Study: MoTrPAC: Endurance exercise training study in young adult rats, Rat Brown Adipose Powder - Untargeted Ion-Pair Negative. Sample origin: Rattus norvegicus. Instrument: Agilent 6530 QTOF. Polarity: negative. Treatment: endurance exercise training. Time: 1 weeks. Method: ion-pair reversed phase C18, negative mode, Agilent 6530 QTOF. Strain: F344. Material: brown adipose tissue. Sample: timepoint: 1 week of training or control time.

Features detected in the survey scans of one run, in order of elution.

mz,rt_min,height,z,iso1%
440.956,6.51,3.5e3,-,-
368.972,6.51,3.4e3,-,-
206.960,6.51,2.2e3,-,-
229.012,6.53,9.0e3,-,-
348.972,6.53,4.8e3,-,-
286.969,6.53,4.1e3,-,-
306.952,6.53,3.5e3,-,-
434.942,6.53,2.7e3,-,-
392.966,6.55,3.5e3,-,-
236.947,6.55,3.2e3,-,-
459.027,6.55,2.9e3,-,-
328.938,6.55,2.7e3,-,-
489.041,6.55,2.1e3,-,-
194.938,6.55,2.1e3,-,-
276.941,6.56,7.5e3,-,-
388.957,6.56,5.9e3,-,-
236.971,6.56,4.9e3,-,-
282.958,6.56,4.9e3,-,-
305.023,6.56,3.2e3,-,-
100.934,6.56,3.0e3,-,-
400.973,6.56,2.9e3,-,-
490.990,6.56,2.5e3,-,-
160.963,6.56,2.3e3,-,-
541.032,6.56,2.3e3,-,-
436.943,6.56,2.1e3,-,-
234.976,6.58,1.0e4,-,-
358.947,6.58,7.2e3,-,-
311.015,6.58,4.7e3,-,-
519.053,6.58,4.4e3,-,-
408.992,6.58,3.8e3,-,-
200.955,6.58,3.7e3,-,-
474.968,6.58,3.2e3,-,-
571.040,6.58,2.4e3,-,-
176.988,6.58,2.4e3,-,-
334.977,6.58,2.2e3,-,-
394.958,6.58,2.1e3,-,-
385.000,6.60,4.7e3,-,-
531.090,6.60,4.1e3,-,-
555.084,6.60,4.0e3,-,-
99.926,6.60,3.7e3,-,-
549.065,6.60,3.0e3,-,-
445.010,6.60,2.7e3,-,-
287.025,6.60,2.7e3,-,-
193.983,6.60,2.3e3,-,-
460.980,6.60,2.3e3,-,-
283.068,6.61,6.6e3,-,-
525.076,6.61,6.6e3,-,-
491.113,6.61,5.0e3,-,-
146.983,6.61,3.4e3,-,-
547.052,6.61,3.3e3,-,-
438.995,6.61,2.9e3,-,-
516.955,6.61,2.7e3,-,-
391.082,6.61,2.5e3,-,-
482.975,6.61,2.4e3,-,-
443.074,6.63,9.9e3,1,23
429.155,6.63,7.5e3,-,-
323.042,6.63,7.0e3,-,-
367.089,6.63,4.9e3,-,-
505.140,6.63,4.7e3,-,-
399.026,6.63,4.5e3,-,-
431.149,6.63,4.3e3,-,-
461.047,6.63,3.9e3,-,-
401.024,6.63,3.5e3,-,-
587.143,6.63,3.4e3,-,-
407.174,6.63,3.3e3,-,-
421.013,6.63,3.2e3,-,-
515.103,6.63,3.0e3,-,-
315.096,6.63,2.7e3,-,-
503.014,6.63,2.5e3,-,-
325.034,6.63,2.4e3,-,-
543.093,6.63,2.4e3,-,-
116.051,6.63,2.2e3,-,-
487.096,6.63,2.2e3,-,-
543.049,6.63,2.1e3,-,-
92.929,6.65,5.2e3,-,-
287.080,6.65,5.2e3,-,-
379.044,6.65,5.0e3,-,-
261.040,6.65,4.9e3,-,-
374.993,6.65,4.4e3,-,-
449.092,6.65,4.0e3,-,-
307.068,6.65,3.6e3,-,-
301.055,6.65,3.5e3,-,-
353.041,6.65,3.4e3,-,-
485.087,6.65,3.3e3,-,-
117.929,6.65,3.3e3,-,-
390.995,6.65,3.0e3,-,-
196.896,6.65,3.0e3,-,-
456.995,6.65,2.9e3,-,-
507.135,6.65,2.7e3,-,-
382.996,6.65,2.5e3,-,-
131.945,6.65,2.4e3,-,-
409.168,6.65,2.4e3,-,-
225.065,6.65,2.3e3,-,-
427.027,6.65,2.3e3,-,-
405.042,6.65,2.3e3,-,-
346.056,6.65,2.3e3,-,-
271.038,6.66,1.1e4,-,-
299.006,6.66,1.1e4,1,14
423.000,6.66,6.9e3,-,-
340.995,6.66,6.0e3,-,-
132.924,6.66,5.1e3,-,-
369.014,6.66,5.0e3,-,-
505.003,6.66,4.0e3,-,-
171.077,6.66,3.1e3,-,-
383.050,6.66,2.7e3,-,-
389.070,6.66,2.1e3,-,-
59.015,6.68,8.8e3,-,-
381.010,6.68,8.2e3,-,-
300.040,6.68,5.4e3,-,-
398.982,6.68,5.4e3,-,-
346.296,6.68,4.5e3,1,29
480.986,6.68,4.1e3,-,-
498.984,6.68,3.8e3,-,-
387.024,6.68,3.5e3,-,-
481.025,6.68,2.1e3,-,-
421.070,6.70,8.6e3,-,-
356.996,6.70,7.4e3,-,-
453.018,6.70,4.9e3,-,-
397.080,6.70,4.5e3,-,-
514.985,6.70,3.8e3,-,-
390.933,6.70,3.8e3,-,-
416.940,6.70,2.3e3,-,-
484.959,6.71,9.8e3,-,-
290.966,6.71,7.3e3,-,-
274.993,6.71,6.9e3,-,-
432.983,6.71,6.8e3,-,-
850.972,6.71,5.7e3,-,-
335.014,6.71,5.2e3,-,-
437.057,6.71,4.4e3,-,-
678.957,6.71,3.9e3,-,-
422.958,6.71,3.5e3,-,-
408.968,6.71,3.5e3,-,-
496.918,6.71,2.8e3,-,-
560.950,6.71,2.8e3,-,-
310.925,6.71,2.6e3,-,-
566.955,6.71,2.3e3,-,-
308.931,6.71,2.3e3,-,-
506.942,6.71,2.2e3,-,-
694.924,6.71,2.1e3,-,-
268.978,6.73,9.4e3,-,-
656.975,6.73,8.3e3,-,-
328.997,6.73,7.7e3,-,-
288.944,6.73,4.8e3,-,-
464.926,6.73,4.5e3,1,21
1038.952,6.73,4.4e3,-,-
844.957,6.73,4.3e3,-,-
420.924,6.73,4.2e3,-,-
650.960,6.73,4.0e3,-,-
1134.969,6.73,3.7e3,1,32
866.939,6.73,3.1e3,-,-
946.991,6.73,2.7e3,-,-
819.029,6.73,2.6e3,-,-
1044.968,6.73,2.5e3,-,-
1060.931,6.73,2.3e3,-,-
958.949,6.73,2.3e3,-,-
1136.939,6.73,2.3e3,-,-
1016.970,6.74,7.5e3,1,21
1022.986,6.74,6.2e3,1,24
574.965,6.74,6.1e3,-,-
822.974,6.74,6.1e3,1,20
625.033,6.74,4.8e3,-,-
1188.984,6.74,4.6e3,1,29
994.986,6.74,4.5e3,-,-
1194.999,6.74,4.0e3,-,-
467.902,6.74,4.0e3,-,-
744.966,6.74,3.5e3,-,-
764.950,6.74,3.3e3,-,-
458.964,6.74,3.1e3,-,-
298.887,6.74,3.1e3,-,-
991.042,6.74,2.6e3,-,-
797.047,6.74,2.6e3,-,-
494.046,6.74,2.4e3,-,-
840.945,6.74,2.4e3,-,-
363.034,6.74,2.3e3,-,-
534.188,6.74,2.3e3,-,-
296.887,6.74,2.3e3,-,-
1105.979,6.74,2.2e3,1,91
746.979,6.76,1.0e4,1,23
1075.040,6.76,1.0e4,1,28
828.990,6.76,1.0e4,1,16
925.009,6.76,1.0e4,1,20
1112.989,6.76,9.2e3,1,37
1069.023,6.76,9.2e3,1,29
742.969,6.76,8.9e3,-,-
914.983,6.76,6.8e3,-,-
1108.980,6.76,6.4e3,1,33
250.974,6.76,5.5e3,-,-
940.975,6.76,5.5e3,1,26
470.902,6.76,5.3e3,-,-
1130.960,6.76,4.7e3,1,39
400.937,6.76,4.6e3,-,-
468.902,6.76,4.6e3,-,-
936.965,6.76,4.4e3,-,-
380.976,6.76,4.2e3,-,-
592.938,6.76,4.2e3,-,-
1001.003,6.76,3.7e3,-,-
916.983,6.76,3.4e3,-,-
666.059,6.76,3.1e3,-,-
469.903,6.76,2.7e3,-,-
1034.942,6.76,2.6e3,-,-
